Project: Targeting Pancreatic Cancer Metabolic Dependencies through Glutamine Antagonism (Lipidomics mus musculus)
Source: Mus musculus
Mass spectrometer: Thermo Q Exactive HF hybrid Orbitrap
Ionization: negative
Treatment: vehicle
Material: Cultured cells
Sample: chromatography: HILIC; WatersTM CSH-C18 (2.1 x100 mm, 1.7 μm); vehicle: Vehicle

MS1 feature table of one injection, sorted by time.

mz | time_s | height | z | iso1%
430.9773 | 8 | 3.7e4 | - | -
660.9597 | 8 | 3.4e4 | - | -
596.9636 | 8 | 3.2e4 | - | -
494.9738 | 8 | 1.7e4 | - | -
1565.9648 | 9 | 4.5e4 | 1 | 29
1465.9715 | 9 | 4.4e4 | 1 | 32
1365.9771 | 9 | 3.1e4 | 1 | 28
381.1096 | 9 | 2.4e4 | - | -
1265.9833 | 9 | 2.1e4 | 1 | 33
379.1090 | 9 | 1.8e4 | - | -
1165.9895 | 9 | 1.2e4 | - | -
377.1093 | 9 | 1.1e4 | - | -
490.9949 | 9 | 7.5e3 | - | -
453.0176 | 9 | 6.5e3 | - | -
444.9921 | 9 | 6.2e3 | - | -
377.2733 | 11 | 4.3e4 | 1 | 23
1665.9592 | 11 | 3.2e4 | 1 | 37
1765.9525 | 11 | 2.1e4 | 1 | 35
492.1096 | 11 | 1.6e4 | - | -
494.1066 | 11 | 1.5e4 | - | -
485.0044 | 11 | 9.1e3 | - | -
1865.9451 | 11 | 9.0e3 | 1 | 54
601.0304 | 11 | 8.2e3 | - | -
529.0106 | 11 | 8.0e3 | - | -
397.0104 | 11 | 7.8e3 | - | -
361.0096 | 11 | 7.7e3 | - | -
471.0079 | 11 | 7.6e3 | - | -
447.0272 | 11 | 7.3e3 | - | -
493.0105 | 11 | 6.8e3 | - | -
651.0277 | 11 | 6.7e3 | - | -
503.0144 | 11 | 6.7e3 | - | -
527.0144 | 11 | 6.5e3 | - | -
394.9949 | 11 | 6.4e3 | - | -
468.9927 | 11 | 6.3e3 | - | -
371.0142 | 11 | 6.3e3 | - | -
619.0209 | 11 | 6.3e3 | - | -
465.0179 | 11 | 6.2e3 | - | -
501.0359 | 12 | 7.8e3 | - | -
429.0168 | 12 | 6.7e3 | - | -
1479.9873 | 23 | 6.6e3 | - | -
